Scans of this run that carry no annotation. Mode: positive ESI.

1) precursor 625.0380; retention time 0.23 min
strong (>30%): 622.0280 623.0317
medium (5-30%): 393.9725 455.9850 477.9911 540.0056 558.0148
weak (<5%): 287.9483 331.9520 351.9623 413.9753 415.9711 475.9940 541.0113

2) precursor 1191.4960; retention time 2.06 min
strong (>30%): 462.2672 463.2706 480.2769 498.2874
medium (5-30%): 337.2525 464.2689 478.2630 481.2795 499.2897 516.2959 1013.5740 1014.5784 1031.5846 1032.5906

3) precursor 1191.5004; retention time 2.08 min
strong (>30%): 462.2672 480.2766 498.2875
medium (5-30%): 337.2521 463.2696 464.2659 481.2797 499.2910 516.2979 1013.5746 1014.5779 1031.5873 1032.5898 1111.5428

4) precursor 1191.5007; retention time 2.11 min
strong (>30%): 462.2667 463.2700 480.2765 498.2873
medium (5-30%): 337.2523 464.2674 481.2783 482.2777 499.2895 516.2974 1013.5772 1031.5852 1032.5914 1111.5392

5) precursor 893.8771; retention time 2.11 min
strong (>30%): 462.2659 463.2685 480.2761
medium (5-30%): 337.2521 338.2549 464.2665 481.2794 498.2862 499.2896 516.2961
weak (<5%): 319.2409 478.2613 482.2780 517.3031

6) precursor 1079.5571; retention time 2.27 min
strong (>30%): 591.3168 593.3314 594.3348
medium (5-30%): 343.1650 469.2534 592.3201 595.3445
weak (<5%): 344.1713 462.2646 467.2358 468.2478 480.2732 498.2863 596.3517

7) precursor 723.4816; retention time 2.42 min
strong (>30%): 269.1898 355.2630 373.2723
medium (5-30%): 159.1182 173.1316 207.1386 251.1788 270.1948 297.1856 315.1955 337.2516 343.2615 356.2662 374.2737

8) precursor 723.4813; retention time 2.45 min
strong (>30%): 297.1840 355.2629 356.2671 373.2734
medium (5-30%): 159.1176 209.1348 251.1793 269.1900 315.1932 316.1976 317.2098 337.2524 343.2682 374.2765

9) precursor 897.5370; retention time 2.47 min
strong (>30%): 355.2621 373.2723
medium (5-30%): 247.1706 337.2549 338.2534 356.2650 357.2788 358.2781 371.2554 374.2753 389.2707 391.2816 392.3128
weak (<5%): 375.2806

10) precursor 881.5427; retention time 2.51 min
strong (>30%): 355.2625 357.2773 373.2732 391.2841
medium (5-30%): 161.1334 337.2515 338.2536 353.2473 356.2677 358.2828 371.2589 374.2768 392.2876
weak (<5%): 159.1190

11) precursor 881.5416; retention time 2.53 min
strong (>30%): 355.2631 357.2772 373.2729 391.2838
medium (5-30%): 159.1171 161.1326 207.1386 337.2531 356.2655 374.2756 375.2784 392.2891 455.3115
weak (<5%): 358.2866

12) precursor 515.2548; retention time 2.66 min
strong (>30%): 166.0868 168.1022 225.0926 298.1103 390.1680
medium (5-30%): 106.0704 107.0886 108.0842 115.0554 151.0763 226.0967 299.1130 391.1743 393.1339

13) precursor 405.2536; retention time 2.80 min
strong (>30%): 147.1171 215.1819 319.1442 337.2513 349.1902 355.2635
medium (5-30%): 143.0889 161.1341 188.0991 201.1628 309.2579 327.2673 332.1648 350.1875

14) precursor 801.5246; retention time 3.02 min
strong (>30%): 411.2507 413.2670
medium (5-30%): 355.2628 371.2610 373.2739 374.2818 391.2822 412.2540 414.2694 429.2614 431.2725 437.1919 438.1968
weak (<5%): 309.2556

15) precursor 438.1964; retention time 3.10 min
strong (>30%): 299.2577 438.1963
medium (5-30%): 81.0715 95.0879 98.9857 111.1163 123.0778 133.1043 136.0460 149.0928 155.0099 175.1486 189.1676 243.2331

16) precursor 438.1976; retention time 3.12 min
strong (>30%): 438.1937
medium (5-30%): 94.0742 97.0699 119.0861 122.1098 143.1049 145.0946 159.0793 159.1236 213.1673 254.1927 263.2054 299.1971 299.2636

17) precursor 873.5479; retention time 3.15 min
strong (>30%): 437.1914
medium (5-30%): 101.1096 149.1037 184.0687 197.1433 268.2620 311.2599 312.2672 357.2799 367.2262 438.1978 479.2322 480.2707 481.2772

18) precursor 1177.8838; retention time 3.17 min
strong (>30%): 357.2798
medium (5-30%): 358.2824 375.2893 785.5910 786.5927
weak (<5%): 339.2678 359.2855 376.2922 393.2993

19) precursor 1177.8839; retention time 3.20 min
strong (>30%): 357.2802
medium (5-30%): 358.2830 375.2895 785.5903
weak (<5%): 339.2689 359.2850 376.2927 786.5930

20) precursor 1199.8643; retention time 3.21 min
strong (>30%): 415.2827
medium (5-30%): 416.2853 433.2919 434.2962 807.5718 808.5756
weak (<5%): 417.2875

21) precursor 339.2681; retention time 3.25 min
strong (>30%): 95.0848 106.0361 115.0328 143.0861 145.1049 148.1230 157.0926 165.1004 183.1118 186.2236 202.2177 211.1427 265.2046 321.2517

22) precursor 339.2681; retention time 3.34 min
strong (>30%): 77.0402 81.0675 95.0843 97.1014 107.0908 149.0601 151.1104 173.1344 184.2068 186.2232 200.2072 202.2153 205.0815 244.9818

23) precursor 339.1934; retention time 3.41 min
strong (>30%): 93.0703 123.0799 129.1036 137.0978 158.9889 160.9888 161.1354 171.1161 184.2123 186.2221 206.9334 213.1644 236.1485 295.1338

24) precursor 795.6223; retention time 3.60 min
strong (>30%): 104.1072 184.0746 496.3389
medium (5-30%): 185.0756 282.2801 459.2492 478.3301 479.3387 497.3408 518.3243 519.3262
weak (<5%): 314.2766 460.2581 498.3474

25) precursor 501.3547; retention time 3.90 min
strong (>30%): 501.3533
medium (5-30%): 99.0399 136.1180 145.1067 163.0751 171.1188 180.0983 185.1439 192.0903 206.0150 218.1593 370.1593 443.2539 499.2788

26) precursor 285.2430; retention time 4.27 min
strong (>30%): 180.0812
medium (5-30%): 89.0440 95.0834 111.0862 137.1376 149.0115 168.0898 173.0100 181.0874 185.1359 195.0881 219.0928 228.2383 268.2982

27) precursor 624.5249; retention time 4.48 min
strong (>30%): 323.2567
medium (5-30%): 324.2596 622.0293
weak (<5%): 325.2626 540.0071

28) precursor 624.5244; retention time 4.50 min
strong (>30%): 323.2560 622.0286
medium (5-30%): 324.2589 540.0056
weak (<5%): 325.2605 477.9883

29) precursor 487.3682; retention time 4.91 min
strong (>30%): 487.3626
medium (5-30%): 118.9704 123.1191 133.0961 147.1118 187.1125 193.0714 197.0803 201.1650 202.0868 219.1484 251.9818 424.3797 485.3556

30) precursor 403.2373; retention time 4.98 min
strong (>30%): 173.0837 174.0920 188.1070 202.1244 213.1163 216.1393 228.1382 345.1614 373.1930 374.1967 403.2347
medium (5-30%): 187.0982 347.1756 388.2152

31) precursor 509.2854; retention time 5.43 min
strong (>30%): 509.2867
medium (5-30%): 95.0878 121.1041 135.1124 142.0254 147.1201 149.1336 159.0794 175.1485 184.0741 215.1808 343.7191 369.3522 373.2132

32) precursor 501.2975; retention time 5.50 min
strong (>30%): 501.2951
medium (5-30%): 81.0679 90.9766 149.1281 163.1463 184.0697 197.0555 197.0843 231.1033 236.1856 244.2186 362.3013 373.2133 499.2908

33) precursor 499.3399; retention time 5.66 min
strong (>30%): 499.3397
medium (5-30%): 119.0919 136.0646 153.1258 184.0737 185.0816 201.0519 245.2030 314.2849 338.3263 341.2389 354.3590 371.2942 416.4236

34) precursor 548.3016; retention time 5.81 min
strong (>30%): 119.0856
medium (5-30%): 91.0545 105.0705 107.0867 120.0922 130.0785 133.0680 134.0696 135.0834 139.0659 157.0999 162.1406 263.1260 374.3780

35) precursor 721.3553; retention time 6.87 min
strong (>30%): 721.3553
medium (5-30%): 119.0887 184.0732
weak (<5%): 86.0997 91.0470 92.0588 95.0889 120.0873 124.9963 177.1177 292.3043 421.2369 541.5030 561.2546

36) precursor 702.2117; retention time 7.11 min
strong (>30%): 167.0566 184.0732 223.0639 225.0440 285.0110 299.0628 303.0174 355.0710 356.0693 359.0284
medium (5-30%): 300.0634 357.0642 372.1037 429.0901

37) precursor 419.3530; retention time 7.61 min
strong (>30%): 153.0557
medium (5-30%): 125.0653 125.0987 141.0553 153.0840 154.0567 372.3658
weak (<5%): 153.0290

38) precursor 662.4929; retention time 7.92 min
strong (>30%): 594.5073 595.5102
medium (5-30%): 313.2023 342.2381 389.2464 422.2347 505.3368 523.4485 523.4859 563.3760 594.3987 594.4434 596.5140 616.4817

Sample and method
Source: Mus musculus
Mass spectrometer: impact
Study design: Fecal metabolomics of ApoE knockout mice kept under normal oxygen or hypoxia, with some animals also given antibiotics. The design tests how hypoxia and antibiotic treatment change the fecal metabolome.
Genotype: ApoE knockout
Material: feces
Data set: ApoE-Knockout Mice Hypoxia Antibiotics
Repository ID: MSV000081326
